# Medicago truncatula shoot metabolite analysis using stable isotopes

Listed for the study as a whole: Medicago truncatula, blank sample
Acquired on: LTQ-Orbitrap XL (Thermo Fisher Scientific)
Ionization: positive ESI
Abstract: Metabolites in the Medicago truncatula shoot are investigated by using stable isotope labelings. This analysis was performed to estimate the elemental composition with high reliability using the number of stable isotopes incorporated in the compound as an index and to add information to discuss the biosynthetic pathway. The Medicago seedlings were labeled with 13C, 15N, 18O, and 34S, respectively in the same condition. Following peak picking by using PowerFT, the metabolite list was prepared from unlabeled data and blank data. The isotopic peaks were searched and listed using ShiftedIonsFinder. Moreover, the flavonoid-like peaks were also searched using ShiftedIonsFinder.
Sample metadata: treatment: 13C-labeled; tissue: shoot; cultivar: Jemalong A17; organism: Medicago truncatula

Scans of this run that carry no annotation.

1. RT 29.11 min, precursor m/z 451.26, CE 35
433.99,16.8 433.33,25.7 393.31,100.0 377.90,50.5 363.11,49.9 360.01,82.0 359.17,26.8 342.07,16.6 325.96,27.0 320.00,40.3 319.35,32.4 308.03,15.6 303.09,14.2 291.22,35.4 285.09,31.5 283.99,25.0 258.15,52.2 257.22,23.8 256.13,26.9 218.05,13.5 217.08,29.1 216.22,17.1

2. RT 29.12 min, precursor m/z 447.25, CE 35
431.01,25.6 430.00,17.6 392.34,16.9 375.88,49.0 374.93,55.9 361.08,23.0 360.17,17.6 358.04,79.6 357.11,100.0 340.31,14.8 339.25,14.1 324.03,29.8 323.05,27.1 283.05,35.3 282.13,48.8 281.21,15.6 256.11,62.9 255.18,77.8 254.23,40.0 253.05,28.8 238.08,15.6 177.01,18.1

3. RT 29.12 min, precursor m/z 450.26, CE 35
433.03,16.7 432.40,24.7 392.38,40.6 376.82,55.2 369.25,12.2 362.35,28.4 359.12,100.0 358.38,31.7 341.18,13.6 325.07,34.2 319.02,24.7 307.34,11.3 302.14,17.3 290.23,14.3 284.09,38.3 283.29,25.2 257.06,71.4 256.34,26.1 255.16,36.0 239.08,19.2 208.04,20.2 176.92,11.3

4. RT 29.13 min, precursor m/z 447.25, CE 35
430.82,20.2 430.22,22.8 429.46,10.9 412.98,10.9 390.35,13.7 385.03,13.2 374.93,63.1 367.37,13.7 360.10,29.6 357.05,100.0 356.35,19.6 339.07,18.2 323.03,34.9 300.19,12.6 282.04,40.4 281.16,24.0 255.07,82.8 254.16,23.7 253.04,35.1 237.21,12.5 206.07,12.7 176.66,14.1

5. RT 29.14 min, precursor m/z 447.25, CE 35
437.90,7.2 429.47,23.9 411.87,6.6 389.26,9.1 373.92,48.4 359.02,19.7 355.91,100.0 355.22,7.0 339.96,9.8 338.09,20.1 321.97,28.4 309.97,6.6 304.05,12.4 299.13,14.8 281.04,44.8 280.09,16.4 254.05,70.4 253.13,11.9 252.09,26.2 236.18,17.1 204.96,10.8 176.95,15.8

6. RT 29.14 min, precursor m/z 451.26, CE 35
433.49,45.8 432.89,22.5 406.24,13.0 393.31,100.0 378.11,46.9 377.40,17.9 363.24,58.4 360.15,94.8 359.40,43.6 348.32,13.3 342.14,17.9 326.13,25.1 320.06,46.0 319.26,30.8 291.10,39.9 285.16,20.0 284.43,27.4 258.24,41.7 257.62,53.3 256.12,37.4 217.06,30.0 216.09,26.6

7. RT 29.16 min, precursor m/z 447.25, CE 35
432.10,16.7 431.26,39.8 430.50,45.5 392.28,16.2 391.25,16.4 385.15,20.4 376.00,49.8 375.12,62.6 361.25,16.2 360.14,17.8 358.04,96.3 357.09,98.7 323.99,30.6 322.95,26.6 282.96,35.8 282.02,33.3 257.10,16.4 256.04,100.0 255.08,99.8 254.28,45.8 253.34,25.1 176.96,54.2

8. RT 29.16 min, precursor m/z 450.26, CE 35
432.96,20.1 432.35,52.1 431.62,20.2 392.26,47.2 387.23,20.3 376.98,62.7 369.14,16.0 362.22,39.4 359.10,100.0 358.33,43.1 341.06,17.1 324.94,22.4 319.08,28.2 302.16,18.8 290.16,15.8 284.01,50.3 282.99,19.6 257.05,99.2 256.22,31.3 255.19,28.8 216.15,17.0 176.94,23.3

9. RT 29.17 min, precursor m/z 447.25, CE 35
430.49,73.0 429.43,12.6 390.29,19.2 385.27,24.8 374.84,80.4 367.30,22.2 360.05,25.6 357.14,86.2 356.34,28.7 339.12,20.1 322.94,31.5 317.03,12.1 305.17,12.1 300.08,20.6 282.07,29.6 281.14,14.5 255.12,100.0 254.39,23.1 253.12,36.7 237.05,24.5 206.10,13.0 176.83,24.3

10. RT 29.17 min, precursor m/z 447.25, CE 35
429.48,57.8 428.69,16.3 411.17,10.4 384.29,8.7 383.37,10.7 373.92,61.6 359.13,21.6 356.19,71.3 355.43,29.7 339.81,8.6 322.08,25.0 321.47,8.6 309.68,16.1 298.86,17.6 281.10,29.5 280.20,10.4 254.02,100.0 253.02,12.2 252.03,26.6 235.98,14.2 205.05,10.4 176.77,21.0

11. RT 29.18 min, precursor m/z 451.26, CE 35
434.11,16.8 433.47,32.3 432.70,12.0 419.27,8.4 415.48,9.6 393.28,100.0 378.03,31.9 377.07,12.7 363.20,52.5 359.97,40.7 326.10,11.1 320.13,23.9 319.32,24.6 291.14,19.1 284.44,10.5 258.13,44.5 257.15,12.7 256.16,13.2 240.15,9.7 217.15,14.0 216.27,13.9 177.02,9.9

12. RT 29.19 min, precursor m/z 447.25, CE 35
432.01,18.0 431.35,24.4 430.47,49.0 429.58,13.6 391.21,17.9 390.39,13.4 385.05,20.7 375.97,46.5 375.05,51.7 374.33,14.7 367.06,13.4 361.30,13.6 358.09,81.1 357.00,77.6 324.07,13.7 322.99,13.5 282.10,23.0 256.10,64.6 255.15,68.6 254.26,31.4 237.13,17.4 176.82,100.0

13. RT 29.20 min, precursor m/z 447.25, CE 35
430.42,100.0 429.72,16.0 412.21,7.9 403.14,23.0 390.26,17.5 384.99,30.0 375.08,57.3 374.08,9.1 367.19,26.1 360.21,19.5 357.00,97.7 356.09,14.0 322.96,10.7 300.18,9.4 287.12,7.0 282.05,23.0 281.18,10.6 255.02,66.6 254.11,18.0 253.16,22.3 206.10,7.9 176.82,19.6

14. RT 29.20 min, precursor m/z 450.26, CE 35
432.34,90.1 405.30,15.8 392.22,100.0 387.23,15.6 377.21,18.0 376.35,24.5 369.36,16.4 362.32,21.9 359.20,52.8 358.36,16.1 351.32,14.2 325.03,17.4 319.15,21.7 318.17,10.6 307.15,13.0 302.09,12.7 284.22,24.5 257.15,57.3 256.29,14.4 255.24,14.1 239.18,10.6 176.90,37.5

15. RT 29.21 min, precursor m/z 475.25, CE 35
459.15,88.7 458.34,47.0 441.32,14.0 432.33,21.2 431.29,16.5 420.92,16.6 414.13,19.8 403.15,84.2 402.32,27.9 389.25,35.1 388.07,10.7 386.76,18.6 385.13,44.4 369.10,26.6 346.04,100.0 344.93,26.1 301.13,68.7 300.24,25.7 283.14,35.0 239.12,12.2 220.93,23.0 177.18,11.9

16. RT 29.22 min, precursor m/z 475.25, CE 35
467.12,15.1 459.40,17.3 458.38,29.5 457.65,26.0 431.29,38.3 430.30,11.7 413.14,33.0 401.94,16.0 395.27,23.9 388.24,28.9 386.05,12.3 355.22,10.9 345.16,100.0 344.39,16.0 340.18,11.1 300.05,63.5 298.87,18.4 282.06,45.6 281.23,11.7 187.16,9.8 176.98,9.9 176.01,11.9

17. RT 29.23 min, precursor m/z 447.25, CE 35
431.64,23.7 430.68,47.1 429.96,15.5 429.31,10.2 391.24,13.8 390.26,12.7 385.04,7.0 375.82,39.7 374.77,53.1 361.23,6.6 358.12,48.5 357.15,67.0 322.93,7.8 318.05,13.6 316.99,11.2 282.98,6.0 256.10,38.4 255.09,38.5 254.07,8.1 237.00,7.7 177.82,7.4 176.78,100.0

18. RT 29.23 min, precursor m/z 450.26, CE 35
432.99,24.8 432.33,58.1 431.40,19.5 414.48,11.0 405.24,19.1 404.42,11.0 392.35,100.0 387.33,13.2 376.96,40.9 376.24,17.0 369.35,13.2 362.25,26.6 359.07,76.7 351.31,12.9 333.29,12.1 325.05,21.5 318.99,38.2 318.06,14.0 257.04,43.8 256.00,11.6 254.98,13.5 176.82,43.4

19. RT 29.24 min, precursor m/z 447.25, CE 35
430.59,100.0 429.71,34.4 412.29,18.5 403.10,26.9 402.32,29.1 390.41,38.1 385.22,57.8 374.97,28.3 367.31,56.3 366.55,28.1 360.27,39.1 357.26,80.2 349.67,10.7 340.94,15.2 323.39,38.7 316.88,17.3 311.33,12.7 293.27,11.0 282.17,11.2 254.93,94.3 253.10,18.4 176.75,43.8

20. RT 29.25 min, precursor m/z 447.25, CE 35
429.47,82.3 428.40,17.0 415.26,8.7 411.38,6.7 401.11,7.9 389.17,13.8 384.34,7.8 383.30,11.9 373.96,56.1 373.21,18.5 359.08,6.7 356.09,100.0 338.05,6.8 322.15,10.8 315.52,6.4 299.17,5.6 281.03,8.5 254.17,52.5 253.31,12.7 252.12,14.6 236.04,15.0 176.77,74.0

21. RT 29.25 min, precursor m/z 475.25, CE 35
459.12,21.1 458.02,12.7 454.21,6.2 432.37,8.7 430.81,6.5 413.18,7.4 389.19,32.5 388.37,10.7 387.45,6.2 385.26,8.2 369.27,8.7 346.10,100.0 345.02,51.1 301.08,79.5 300.14,26.1 283.10,45.5 281.87,17.7 255.10,8.1 177.14,12.8 176.26,19.4 152.19,6.6 146.14,7.9

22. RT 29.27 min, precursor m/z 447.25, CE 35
431.83,13.6 431.13,39.3 430.28,35.8 391.31,22.1 390.21,9.9 385.01,5.7 375.91,36.8 374.90,47.9 373.46,5.2 358.05,72.0 357.07,56.2 356.35,9.0 323.10,5.7 318.07,6.0 317.10,9.6 283.03,4.7 256.08,32.0 255.01,34.0 254.08,8.2 177.97,5.7 176.82,100.0 175.68,5.0

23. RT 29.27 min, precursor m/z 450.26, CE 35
432.53,68.4 431.64,20.0 404.99,6.1 392.28,100.0 391.63,7.8 387.02,10.4 376.94,36.7 376.05,9.1 369.05,7.4 361.98,15.4 359.04,53.0 358.21,7.9 351.38,9.9 319.24,16.8 318.54,19.3 302.04,6.9 261.26,6.2 257.08,21.1 256.33,10.8 255.10,7.2 215.25,6.6 176.84,37.5

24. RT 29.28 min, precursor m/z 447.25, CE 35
431.04,24.5 430.36,100.0 429.63,31.0 416.68,31.3 412.40,22.3 406.49,23.2 403.45,38.6 392.41,15.8 390.43,22.8 385.44,27.9 376.68,15.9 375.04,15.5 367.11,30.1 361.22,17.8 360.21,26.6 357.20,48.5 327.11,19.3 323.03,14.5 255.27,34.7 238.07,18.4 210.37,20.0 183.12,23.5

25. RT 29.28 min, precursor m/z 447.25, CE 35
429.55,62.3 428.51,15.5 411.29,7.5 402.33,6.3 389.29,12.1 384.15,10.9 383.08,8.1 373.85,60.0 372.90,8.7 356.12,100.0 355.11,9.8 321.80,15.3 316.11,5.6 315.30,5.4 299.08,6.6 280.91,10.6 270.03,4.7 254.11,37.4 253.32,12.4 252.17,5.4 236.19,9.1 176.89,72.6

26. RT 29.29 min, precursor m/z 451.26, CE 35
433.53,25.1 432.45,3.2 415.23,2.1 407.29,2.6 406.00,3.2 393.33,100.0 378.10,8.1 377.35,3.0 363.28,22.2 360.04,13.3 359.32,2.1 326.14,2.6 320.13,27.0 319.38,18.0 301.97,3.1 291.21,3.6 258.15,5.6 257.49,3.8 217.04,3.8 216.06,4.5 177.85,2.3 176.88,10.0

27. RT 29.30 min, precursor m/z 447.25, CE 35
431.61,30.0 430.67,45.4 429.72,12.4 391.30,20.6 390.37,11.2 385.08,5.8 375.87,35.4 374.97,36.5 374.14,10.9 358.12,57.4 357.10,57.5 322.91,5.9 318.06,11.4 283.15,5.7 256.11,31.2 254.96,33.7 253.19,5.6 238.09,8.9 236.94,6.2 177.94,6.7 176.83,100.0 176.00,8.7

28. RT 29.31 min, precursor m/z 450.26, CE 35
432.64,71.9 431.89,44.2 405.39,10.3 392.26,100.0 387.05,12.4 377.23,18.2 376.50,38.0 369.28,15.8 362.25,22.2 359.15,66.6 358.53,25.9 351.37,7.6 342.96,6.8 325.00,8.6 319.08,35.6 318.05,13.1 284.06,6.9 257.15,34.7 256.26,8.2 239.17,10.6 215.79,5.9 176.84,59.5

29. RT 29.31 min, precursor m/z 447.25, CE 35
430.50,100.0 413.26,10.7 412.40,10.5 403.17,45.4 394.37,10.2 392.33,22.4 390.24,35.0 389.47,16.2 385.41,52.7 374.92,18.7 367.22,34.2 357.17,71.7 356.41,17.9 349.17,17.7 342.23,12.7 300.27,10.2 289.28,9.7 287.55,12.4 255.12,41.9 228.92,10.4 176.94,44.4 157.15,14.9

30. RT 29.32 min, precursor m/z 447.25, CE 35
430.03,27.3 429.40,66.5 428.48,29.5 411.82,14.7 402.33,12.1 401.31,12.8 389.28,18.0 384.34,9.4 383.26,18.1 373.97,77.1 373.29,13.0 365.94,10.9 356.16,100.0 355.55,17.4 354.73,9.6 339.88,9.2 321.80,9.0 309.92,10.0 281.06,11.8 253.90,69.9 252.11,10.2 176.75,76.4

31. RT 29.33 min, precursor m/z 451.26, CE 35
433.58,29.5 432.77,12.3 406.35,3.2 405.44,6.0 393.28,100.0 377.98,14.9 377.33,5.0 370.25,2.8 363.26,22.6 360.10,19.3 359.41,7.2 320.13,34.5 319.28,16.6 291.25,7.3 275.27,3.1 258.15,9.4 257.17,4.6 217.12,2.7 216.18,2.8 215.23,5.8 177.92,2.8 176.90,13.3

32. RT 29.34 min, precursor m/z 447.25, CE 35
431.71,24.5 430.54,46.0 429.78,17.5 391.27,19.8 390.18,13.0 385.14,7.6 375.97,36.2 374.97,44.3 374.15,9.4 367.27,7.6 358.07,58.8 357.08,56.5 323.08,6.1 318.12,9.3 317.23,11.7 316.23,5.4 282.14,7.2 256.11,25.4 255.11,21.6 254.34,14.6 177.88,8.3 176.81,100.0

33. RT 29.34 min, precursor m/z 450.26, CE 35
432.65,68.7 431.91,31.8 414.65,10.0 405.15,23.1 392.24,100.0 386.73,9.7 376.98,15.0 369.13,19.9 362.28,19.6 359.11,53.9 358.17,8.4 351.30,17.0 333.19,19.5 318.92,42.7 318.00,18.7 293.22,9.9 283.00,8.8 273.98,8.6 261.07,12.1 257.15,23.8 255.35,8.5 176.75,33.4

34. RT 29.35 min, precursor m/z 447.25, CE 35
439.31,13.9 430.63,91.9 429.92,78.4 428.67,17.3 412.62,15.8 403.35,35.1 402.67,24.7 395.53,13.6 394.91,23.1 390.11,35.7 385.10,57.3 375.05,45.4 367.08,56.5 357.03,100.0 349.26,13.6 291.22,18.5 282.10,19.5 271.55,15.4 255.14,37.4 253.09,15.7 176.62,45.5 157.17,27.5

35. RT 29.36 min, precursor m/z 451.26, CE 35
433.47,43.3 432.54,8.2 406.27,16.5 405.38,11.8 393.20,100.0 391.17,5.1 387.62,7.4 377.96,13.7 363.33,18.6 360.17,23.7 359.28,5.3 320.05,33.6 319.15,19.4 291.11,5.6 284.46,6.2 275.29,5.7 258.18,9.9 217.12,5.7 216.16,5.1 215.08,6.4 203.31,5.1 177.12,6.5

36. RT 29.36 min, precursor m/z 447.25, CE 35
438.42,12.5 437.77,32.5 430.73,10.3 429.69,55.2 429.01,55.3 406.22,12.8 402.41,10.3 394.12,12.1 389.16,21.3 384.21,21.9 374.11,53.2 373.51,20.1 366.33,11.2 359.17,11.3 356.01,100.0 270.19,11.2 253.97,44.8 253.35,17.3 252.33,11.5 217.26,12.4 176.84,63.8 157.20,28.2

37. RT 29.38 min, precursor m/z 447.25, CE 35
431.49,37.3 430.85,45.9 430.18,43.7 429.33,14.9 403.15,17.3 391.37,26.4 390.26,17.3 385.12,26.9 375.99,53.7 374.88,53.0 367.24,11.8 361.30,9.8 358.17,60.9 357.26,71.9 356.52,18.8 340.59,9.7 318.07,9.4 282.34,11.2 256.16,37.2 255.06,42.4 176.96,100.0 176.33,27.7

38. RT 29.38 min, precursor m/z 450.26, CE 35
441.29,15.2 432.25,100.0 405.25,34.2 392.38,78.7 387.27,45.8 377.10,30.2 376.39,14.9 369.22,37.0 362.33,19.2 359.21,53.1 358.35,22.2 351.28,19.3 333.49,21.6 319.17,26.2 290.26,13.3 283.66,15.5 279.24,12.8 261.22,15.6 257.13,37.0 256.07,14.2 255.09,14.1 176.85,41.0

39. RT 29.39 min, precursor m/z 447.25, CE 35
438.98,19.7 430.93,30.5 430.17,100.0 413.24,15.8 412.26,10.0 403.10,42.7 395.13,10.8 390.41,15.9 385.15,71.3 374.87,28.3 367.23,57.3 360.10,18.2 357.19,29.2 356.56,23.7 324.31,9.5 310.69,11.6 288.46,11.5 281.85,16.2 255.15,28.1 253.14,17.6 176.91,26.0 157.11,22.9

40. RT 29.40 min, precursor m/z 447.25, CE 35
438.56,53.6 437.69,31.7 429.97,30.6 429.11,100.0 411.94,39.7 402.31,27.9 401.56,22.1 394.22,32.7 389.34,20.2 384.22,46.6 376.15,24.9 373.86,41.0 366.31,20.7 359.19,18.8 355.99,69.5 355.32,35.0 310.14,21.7 307.37,19.2 254.10,70.9 252.17,22.0 176.86,54.4 157.13,41.6

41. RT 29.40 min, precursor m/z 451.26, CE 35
433.21,69.8 407.13,20.5 406.34,32.0 405.38,18.2 393.38,100.0 392.65,9.5 388.06,18.0 377.66,16.5 370.24,15.9 363.23,22.2 359.96,35.3 352.43,10.1 326.05,8.0 320.03,14.1 319.29,25.1 258.13,25.8 251.27,8.6 217.19,8.1 216.06,7.8 215.19,11.6 177.00,10.0 176.39,8.4

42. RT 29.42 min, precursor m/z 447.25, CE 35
432.13,21.4 431.32,59.2 430.42,71.1 429.45,22.8 413.16,14.8 405.35,18.2 404.22,22.8 403.13,43.7 391.26,24.8 385.18,61.4 376.00,48.5 374.93,54.6 367.04,27.3 358.15,76.1 357.15,53.2 356.47,14.5 256.11,28.5 255.14,26.5 254.38,18.8 176.83,100.0 171.21,15.1 157.20,22.5

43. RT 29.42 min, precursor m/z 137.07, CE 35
120.00,6.2 118.97,4.2 109.11,3.1 95.01,6.8 91.03,3.5 90.06,100.0 81.03,5.5

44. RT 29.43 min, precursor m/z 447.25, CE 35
439.05,40.7 432.37,15.4 430.51,99.4 429.61,24.7 403.12,68.3 395.07,38.4 385.12,100.0 383.86,20.8 377.13,18.9 375.04,18.4 367.02,80.8 360.27,19.1 356.88,41.3 349.14,16.1 322.98,16.2 320.53,13.4 316.95,19.3 310.62,19.4 270.51,20.3 255.07,34.7 253.17,18.2 157.19,52.1

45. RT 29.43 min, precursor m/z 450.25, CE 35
432.42,100.0 431.32,20.3 415.25,15.6 405.29,75.4 392.24,43.3 387.05,71.9 369.22,35.5 362.09,16.2 359.17,37.1 358.15,14.0 352.68,17.7 351.44,46.3 333.30,30.2 325.37,24.7 318.97,34.7 299.16,15.0 276.97,13.6 275.36,20.8 267.11,13.4 261.13,38.2 256.93,27.1 239.23,21.5

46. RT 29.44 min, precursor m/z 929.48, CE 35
896.73,63.1 884.72,100.0 883.31,34.7 866.71,33.2 860.58,26.5 848.53,18.8 841.51,12.4 785.03,25.0 771.25,12.5 767.37,28.3 766.12,12.7 761.66,32.3 749.47,20.6 691.89,13.4 655.43,14.0 588.60,14.3 545.30,10.3 513.31,25.5 508.97,9.7 503.34,10.0 479.36,24.6 423.32,14.1

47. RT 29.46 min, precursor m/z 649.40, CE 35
632.32,23.1 631.31,72.7 630.49,76.4 629.29,32.2 617.42,23.4 616.31,26.2 615.28,28.5 613.26,100.0 612.56,45.3 605.50,34.9 604.39,34.5 603.19,40.5 601.95,18.1 595.32,15.3 586.22,14.0 585.08,14.6 567.22,16.1 455.32,99.7 437.34,54.6 425.51,11.7 409.16,13.3 397.14,10.0

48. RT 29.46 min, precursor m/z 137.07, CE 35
120.08,5.9 118.96,3.9 109.10,2.7 94.92,7.1 90.97,2.7 89.95,100.0 81.06,4.0

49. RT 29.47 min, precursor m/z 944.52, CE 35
926.63,17.8 925.69,33.2 915.68,16.4 913.64,26.8 908.24,39.8 900.35,50.6 899.30,100.0 890.50,20.3 888.41,30.9 887.37,26.6 855.45,19.0 827.39,22.8 822.94,32.8 772.90,17.8 763.45,25.0 758.85,23.3 747.81,28.1 723.42,27.4 706.36,25.3 687.38,17.7 401.42,23.2 313.44,21.4

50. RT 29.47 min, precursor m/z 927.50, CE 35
909.74,28.1 908.95,77.4 898.94,23.6 882.75,66.4 881.25,100.0 879.22,18.1 876.84,19.5 866.02,13.1 849.17,13.1 833.82,20.8 820.24,41.0 798.47,13.3 796.34,19.5 786.69,23.1 778.68,21.0 759.59,24.9 653.52,34.8 606.27,30.5 598.60,32.1 577.42,20.1 533.98,13.8 488.72,15.0

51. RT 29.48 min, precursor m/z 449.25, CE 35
440.38,19.7 432.37,15.8 431.47,100.0 430.72,26.9 417.26,32.3 416.26,20.2 414.00,13.6 405.22,15.6 404.18,30.7 396.10,24.1 386.14,69.2 378.21,15.9 377.36,23.5 376.12,32.5 361.27,28.1 358.18,70.6 313.33,57.7 269.33,20.9 256.36,17.4 255.54,25.9 219.16,15.2 157.10,25.1

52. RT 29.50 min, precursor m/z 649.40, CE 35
632.33,25.1 630.99,77.0 630.05,14.8 629.29,15.9 618.34,8.9 617.41,16.8 616.31,20.7 615.24,23.8 614.29,11.4 613.21,100.0 605.31,28.9 604.47,49.2 603.37,35.0 602.35,22.5 585.09,7.7 567.30,27.5 455.36,66.7 454.69,7.7 437.63,28.9 437.02,17.2 425.22,8.9 409.23,11.3

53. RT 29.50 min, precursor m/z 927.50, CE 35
911.41,30.2 909.62,100.0 894.62,21.7 889.09,27.7 882.66,38.5 880.12,17.9 867.19,35.3 866.35,27.1 864.18,20.0 838.42,27.2 803.25,19.4 794.01,23.0 717.47,22.9 709.59,20.3 625.51,22.4 599.70,26.5 586.42,31.4 535.47,30.0 475.55,32.7 461.59,26.5 453.05,25.9 339.57,31.5

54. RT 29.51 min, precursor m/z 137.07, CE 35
120.00,6.6 118.93,4.9 109.14,3.1 94.98,7.6 91.05,2.5 90.00,100.0 81.03,3.8

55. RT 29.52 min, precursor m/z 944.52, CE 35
926.49,100.0 912.29,36.5 900.37,21.5 899.54,60.0 898.52,52.5 897.75,20.9 895.51,27.9 892.20,21.7 890.18,41.3 799.42,28.1 771.18,21.0 718.77,23.5 675.33,19.1 603.58,22.9 565.40,31.2 523.78,37.7 516.33,27.0 514.51,34.5 431.51,34.2 413.24,21.4 394.21,39.4 322.34,23.3

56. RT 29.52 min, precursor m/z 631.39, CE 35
614.42,2.8 613.48,57.1 612.83,7.4 600.29,3.2 599.28,15.8 595.29,10.5 587.58,29.2 586.51,100.0 585.26,7.6 578.26,3.4 569.49,3.4 568.30,5.9 560.30,2.5 550.78,2.5 544.25,6.0 543.25,2.8 542.34,5.9 453.37,3.1 437.35,2.7 383.47,3.5 377.56,2.7 360.48,6.0

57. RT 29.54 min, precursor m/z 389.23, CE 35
373.06,10.5 372.08,86.4 371.12,100.0 370.40,15.9 354.00,4.6 352.94,7.1 345.29,3.2 344.24,3.9 343.15,4.6 327.15,3.4 325.06,5.9 309.33,2.1 284.23,2.0 283.19,3.0 266.06,5.1 265.11,7.6 264.06,3.9 248.07,11.8 247.11,18.6 246.17,8.8

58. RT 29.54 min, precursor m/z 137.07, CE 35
119.96,7.4 118.99,4.1 109.16,2.6 94.94,6.5 91.00,3.7 89.99,100.0 81.03,3.6

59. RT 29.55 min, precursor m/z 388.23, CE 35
372.03,5.9 371.09,100.0 370.39,36.9 352.89,11.9 343.31,4.5 325.43,4.3 324.75,3.3 307.37,4.5 265.13,4.7 264.05,8.4 248.06,2.3 247.11,9.6 246.08,18.4

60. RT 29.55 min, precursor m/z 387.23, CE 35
371.03,6.4 370.11,100.0 369.38,37.8 354.52,2.4 352.19,7.9 351.42,4.7 342.20,4.4 341.18,2.7 323.26,3.9 280.32,2.1 264.13,4.5 263.08,5.7 247.12,4.8 246.13,14.1 245.14,14.1

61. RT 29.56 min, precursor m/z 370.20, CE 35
355.06,2.6 354.13,23.1 353.38,11.9 335.96,5.0 327.12,8.8 326.06,3.4 309.14,24.7 291.26,3.7 266.24,12.2 265.11,35.3 260.17,2.7 259.13,6.6 249.09,4.4 248.12,39.6 247.02,100.0 240.93,2.6 219.19,2.6 218.22,2.4 147.12,5.8 129.07,6.9

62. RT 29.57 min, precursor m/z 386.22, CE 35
372.01,5.0 371.04,100.0 370.01,97.6 352.99,6.8 352.04,7.0 344.26,2.3 343.21,4.3 342.25,4.2 325.23,4.6 324.54,2.6 282.25,2.1 265.16,5.1 264.14,8.3 263.22,3.5 248.10,2.1 247.15,10.1 246.12,18.7 245.07,7.8

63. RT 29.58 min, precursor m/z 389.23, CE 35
372.16,100.0 371.42,20.3 370.51,4.7 354.18,6.1 353.52,4.6 344.39,4.1 343.32,2.9 324.98,5.1 266.18,3.5 265.16,8.4 248.17,7.2 247.10,19.3
